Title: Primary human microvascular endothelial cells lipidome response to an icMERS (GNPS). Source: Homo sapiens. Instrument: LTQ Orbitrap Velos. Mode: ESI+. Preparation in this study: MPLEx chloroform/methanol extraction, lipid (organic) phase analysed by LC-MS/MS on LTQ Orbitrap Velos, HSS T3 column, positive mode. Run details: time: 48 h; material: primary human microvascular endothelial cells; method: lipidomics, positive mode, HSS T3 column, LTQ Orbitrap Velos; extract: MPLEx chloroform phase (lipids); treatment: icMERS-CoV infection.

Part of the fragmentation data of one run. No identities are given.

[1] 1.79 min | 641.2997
**Major** 267.3023 340.0266 624.3008
**Moderate** 357.2239 397.2126 404.9305 408.9435 563.2766 568.4865 581.1688 597.8203 623.1322
**Minor** 345.1436 410.9990

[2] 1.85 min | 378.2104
**Major** 97.0931 123.1069 248.2657 315.2028 343.2794 361.2686
**Moderate** 111.0684 114.9877 139.0802 141.0806 157.1465 264.1078 332.1998 333.1519

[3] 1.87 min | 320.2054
**Major** 257.1590 303.2259
**Moderate** 99.1367 115.0397 123.0550 157.0584 159.0508 227.1021 249.3107 275.0865 278.9298 285.2027 302.1037
**Minor** 201.2028

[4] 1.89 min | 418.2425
**Major** 400.9987
**Moderate** 341.1646 355.1411 358.2832 373.2612 383.3111
**Minor** 99.1247 111.1430 213.1884 330.0341 337.1640 368.7894 399.7568 402.0710

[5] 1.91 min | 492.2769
**Major** 475.2415
**Moderate** 123.1570 247.2294 377.2860 395.1924 419.3951 429.2639 433.3184 435.0354 447.6960 448.4416 451.4458 457.3716 476.2755

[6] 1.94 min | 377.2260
**Major** 359.2571 360.3734
**Moderate** 113.0663 157.1513 165.1850 203.0926 247.0205 251.2480 290.7811 294.9814 317.0600 317.9330 331.3259 332.2319

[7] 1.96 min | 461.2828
**Major** 141.1438 155.1861 255.1831 303.2514 307.2489 401.1478 416.2548 443.2862 444.1651
**Moderate** 99.0905 148.9893 289.1530 361.1311 403.1202

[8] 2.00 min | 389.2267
**Major** 331.6689 344.2475 371.0656 372.2567
**Moderate** 123.0550 125.0012 140.0273 269.3140 307.0548 309.2950 326.3441 329.1674 355.2724 381.3335

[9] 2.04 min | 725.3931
**Major** 351.4235 708.4757
**Moderate** 340.0686 364.4185 479.3487 481.8393 585.1088 605.6123 639.4701 641.2309 665.2313 666.2111 667.4185 707.2868

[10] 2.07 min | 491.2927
**Major** 447.4079 474.2614 475.2551
**Moderate** 113.0908 123.1220 153.1562 157.0430 215.1797 329.2842 362.3442 377.2961 433.7029 439.3078 457.3533

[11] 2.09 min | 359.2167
**Major** 197.1926 341.1528 342.2738
**Moderate** 124.0927 191.1098 194.2348 249.2220 251.1177 299.1274 300.1201 312.1597 313.2658 322.0276 323.4007

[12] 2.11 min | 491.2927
**Major** 473.1839 474.2934
**Moderate** 333.3268 360.2565 377.1703 391.8899 393.2831 403.2706 417.2511 428.5034 431.1374 448.2559 455.3018 456.3526

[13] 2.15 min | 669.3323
**Major** 295.3168 651.6503 652.5069
**Moderate** 339.9644 571.1600 609.1004
**Minor** 277.2921 291.1611 467.2856 475.3612 593.4813 608.1638 627.1944 633.4580

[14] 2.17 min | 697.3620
**Major** 680.4183
**Moderate** 207.2080 305.3470 340.0829 451.3017 567.7786 609.1309 637.1110 648.8192 654.1019 679.3225
**Minor** 384.6792 513.0002 690.9042

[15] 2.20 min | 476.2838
**Major** 414.3446 442.2774 459.2025 460.2194
**Moderate** 151.1466 245.1404 341.3839 347.2671 348.2712 365.4433 375.1305 395.1257 434.2224 461.2935

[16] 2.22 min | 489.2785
**Major** 471.1395 472.2284
**Moderate** 125.1000 181.1752 299.1938 305.3310 371.3559 389.2707 391.3157 415.1134 441.3183 444.7782 454.2479 480.8797

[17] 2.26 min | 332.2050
**Major** 287.2402 315.2531
**Moderate** 113.1380 169.1945 269.2634 297.1787 314.2525
**Minor** 111.1306 157.1040 197.1619 209.1329 227.0701 255.1278 290.2750

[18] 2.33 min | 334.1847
**Major** 109.1209 113.1000 123.1651 169.1144 247.1292 271.2040 274.1856 299.1971 317.2521
**Moderate** 101.1198 111.0527 115.1543 204.2288 298.0568

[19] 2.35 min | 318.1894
**Major** 301.2287
**Moderate** 99.0049 111.0894 123.1245 141.1367 156.9906 255.1423 273.0763 283.1877 300.3292
**Minor** 115.0895 127.1118 184.1192 215.0832

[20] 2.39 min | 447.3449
**Major** 141.1303 289.0639 307.2074
**Moderate** 99.1306 149.0634 429.4118 430.2509 431.1642
**Minor** 386.4709 419.3828

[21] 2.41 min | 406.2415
**Major** 276.1742 343.1690 371.1512 388.3728 389.1743
**Moderate** 155.1171 318.2672 325.1719 332.2285 347.2010 361.1321 361.9954 378.3412 387.7457

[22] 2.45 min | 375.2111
**Major** 329.8921 339.8694 357.0630 358.1666
**Moderate** 123.0637 200.2523 246.8764 255.2113 277.1400 293.2095 299.3238 311.2638 312.2446 330.8748

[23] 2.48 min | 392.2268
**Major** 149.0186 329.3624 357.2190 374.3284 375.3054
**Moderate** 99.1331 101.1336 113.1379 150.1472 169.1087 262.1905 279.0503 280.2017 347.3123

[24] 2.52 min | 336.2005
**Major** 318.1888 319.1384
**Moderate** 131.0899 141.0211 143.0407 155.1919 165.1982 196.0510 249.2143 275.0346 285.3045 291.2358 294.7029 301.1555

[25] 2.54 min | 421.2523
**Major** 376.3936 403.2386
**Moderate** 275.3055 291.2068 323.0891 331.3842 358.2053 404.3201
**Minor** 155.0641 156.0222 246.1719 249.2232 341.6837 361.1870

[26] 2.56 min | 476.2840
**Major** 441.2874 459.3253
**Moderate** 125.1159 169.0752 335.2310 346.3128 378.9994 399.3307 413.3405 415.1804 420.3329 423.3127 431.3411 458.4784

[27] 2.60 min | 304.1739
**Major** 287.1593
**Moderate** 99.0923 111.1160 239.1944 250.1233 259.3023 269.1518 286.2795
**Minor** 115.0439 139.1124 183.2335 185.0826 230.2677 262.2559

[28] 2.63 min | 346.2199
**Major** 328.1761 329.1842
**Moderate** 300.9828
**Minor** 95.1257 113.1327 137.1032 173.1127 269.2058 302.0971 312.1511

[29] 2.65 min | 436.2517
**Major** 306.1993 373.3266 391.3514 401.2688 418.2784 419.3068
**Moderate** 109.0662 111.0666 123.1463 141.0800 157.1735 165.1621 183.1750 233.2574

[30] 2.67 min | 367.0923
**Major** 309.1183 349.1184
**Moderate** 269.0923 269.9825 307.0542 321.2249 323.1911 331.3784 340.1110 350.1319 358.3128
**Minor** 136.9911 261.3282 293.3228

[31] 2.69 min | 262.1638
**Major** 244.1591 245.1861
**Moderate** 199.2224 217.2036 227.1591
**Minor** 127.1039 185.0682 203.0672 205.9848 218.1175 234.1664 235.1876

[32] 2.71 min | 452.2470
**Major** 407.2523 434.3287 435.3364 444.3522 452.2516
**Moderate** 406.2639 408.3246 409.1014 417.2333 420.2751
**Minor** 322.2074 333.2818 350.2367 433.3571

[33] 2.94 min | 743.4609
**Major** 307.1082 363.1704
**Moderate** 251.0456 361.1543 417.2165
**Minor** 95.0846 149.0948 168.1977 305.0917 419.2266 460.1704 544.5878 614.3391 724.4030

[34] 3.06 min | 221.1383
**Major** 203.1011
**Moderate** 133.1302 161.1451 163.1165 165.1615 175.2163 177.1575 179.2178 193.0729 204.1549
**Minor** 113.0909 123.1274 124.9977 137.0670

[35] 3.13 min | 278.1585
**Major** 115.1498 215.2031 243.1687 260.1327 261.1561
**Moderate** 125.1256 143.0927 169.1590 183.0974 204.1442 218.2263 219.1255 232.2371 250.1371

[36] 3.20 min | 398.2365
**Major** 363.1218 380.2091 381.2503
**Moderate** 97.0489 123.0809 160.1877 295.1682 329.1136 353.2808 389.4785 390.2583
**Minor** 338.3896 340.2524 355.1947

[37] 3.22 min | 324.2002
**Major** 306.1773 307.1948
**Moderate** 278.2041 279.1400 288.2472 289.1533 316.3193
**Minor** 97.1178 123.1465 170.1125 240.1953 264.1433 282.2965 296.3335

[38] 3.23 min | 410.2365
**Major** 375.2458 392.2599 393.2085
**Moderate** 97.0606 99.0185 101.0682 109.1109 113.0889 123.1401 131.1310 141.1401 156.9802 347.1264 391.3418

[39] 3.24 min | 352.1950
**Major** 334.2005
**Moderate** 113.1500 222.2534 289.2964 335.2151
**Minor** 99.0642 101.0389 121.0454 123.1662 131.1030 252.2254 292.2711 316.3713 324.3209

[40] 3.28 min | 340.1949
**Major** 322.2045
**Moderate** 169.1627 172.1374 266.2671 304.2319 308.2316 323.2707
**Minor** 151.0974 221.1274 276.2821 280.3178 282.3362 294.2283 295.2476

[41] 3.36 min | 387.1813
**Major** 105.0594 281.0558
**Moderate** 127.0149 263.0612 265.0937
**Minor** 97.0640 118.9988 145.0117 233.1239 369.2096

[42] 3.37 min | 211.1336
**Major** 147.1256 193.1329
**Moderate** 151.0968 169.1208 175.1201
**Minor** 153.1048 165.1519

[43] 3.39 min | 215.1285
**Major** 97.1106 123.0940 197.1826
**Moderate** 95.1112 155.1262 157.1669 169.1594 179.1724 181.1512 183.1900 187.1553 198.2305
**Minor** 99.1132 173.1561

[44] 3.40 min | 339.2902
**Major** 321.2707
**Moderate** 95.1288 123.1344 135.1145 265.2219 293.2910 303.2323 322.2483
**Minor** 81.0647 109.1152 121.1202 149.0936 151.1330 279.1920

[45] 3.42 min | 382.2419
**Major** 364.2817 365.2238
**Moderate** 97.0905 123.1638 336.2900 350.2816
**Minor** 115.1147 119.0543 141.1314 219.1529 285.2391 327.2506 346.3317 347.2431

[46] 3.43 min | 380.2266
**Major** 362.2057 363.1803
**Moderate** 99.1259 115.1445 268.0955 296.2010 335.2046 344.2513 345.2207 348.2663 371.4390
**Minor** 141.0235 278.1630 334.2855

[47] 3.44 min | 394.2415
**Major** 377.2615
**Moderate** 209.1160 308.1958 318.1794
**Minor** 114.0357 131.1210 134.9926 139.1132 148.9379 161.8826 211.9867 310.1729 340.9361 376.2576

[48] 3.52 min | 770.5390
**Major** 752.4736 753.4983
**Moderate** 376.3124 394.3174 735.5300 762.0666
**Minor** 393.2209 395.3012 670.1584 703.5425 738.5187 740.5769

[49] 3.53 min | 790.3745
**Major** 184.0723 199.1319
**Moderate** 97.0638 99.0437 113.0589 123.0797 133.0846 155.0107 213.1505 265.1191 605.5457
**Minor** 211.0386 305.7967 776.2822

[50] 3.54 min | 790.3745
**Major** 605.6060 723.4756 772.6552 773.5320
**Moderate** 184.0858 199.0961 387.2429 705.5381 755.3347 758.3343 771.8811 781.9325
**Minor** 601.6736 617.4141

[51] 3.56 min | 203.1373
**Major** 74.0870 102.1172 155.1286 185.0869
**Moderate** 62.0400 112.0980 113.1349 140.0962 146.1298 157.1179 161.0981 170.1164 175.1076 186.1183

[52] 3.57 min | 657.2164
**Major** 485.3565
**Moderate** 133.0860 139.0717 151.0719 167.0665 179.0660
**Minor** 186.8646 187.1413 236.1018 282.1704 370.9869 376.2608 494.0284 549.2124

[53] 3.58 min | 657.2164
**Major** 485.3892 639.5411 640.4129
**Moderate** 271.0928 282.1802 597.4158 611.4115 621.4644 622.4774 623.4382 625.2987 627.3936 638.8935 648.8539

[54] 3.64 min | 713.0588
**Major** 695.5052 696.5149
**Moderate** 338.2169 577.5846 677.4911 678.5305 681.4433 683.3660 694.6112 704.4392 705.1349
**Minor** 337.3323 388.3879 667.4384

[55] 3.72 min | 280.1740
**Major** 89.0684 145.0975 204.9637 206.0874 262.2557 263.1715
**Moderate** 149.1245 150.0728 151.0228 207.0175
**Minor** 220.2025 222.2455 224.1121 234.1287

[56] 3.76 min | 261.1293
**Major** 215.1414 243.1874
**Moderate** 139.1647 149.1826 201.2404 203.1871 205.1319 217.2365 219.1967 244.2038
**Minor** 163.1891 177.1715 189.1621 197.2385

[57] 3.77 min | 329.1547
**Major** 183.0546 197.1104 255.1374
**Moderate** 123.0277 137.0537 139.0368 181.1088 195.0923 251.0024 252.9711 269.1826 311.1904
**Minor** 138.0493 239.1041

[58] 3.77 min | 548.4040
**Major** 171.1413 172.1261 173.1372 377.2773 531.3533
**Moderate** 376.2755
**Minor** 393.2488 530.3891

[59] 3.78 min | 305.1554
**Major** 287.1813
**Moderate** 123.1382 177.1532 233.1767 245.1944 247.2520 249.2309 258.2578 259.1424 261.2698 269.2496 273.0814 275.2089 277.2283

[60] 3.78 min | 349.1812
**Major** 289.1964 291.1712 331.2496
**Moderate** 193.1996 235.1563 249.1368 261.2318 275.2682 293.2080 303.2101 305.3114 307.2996 313.2484 317.2929
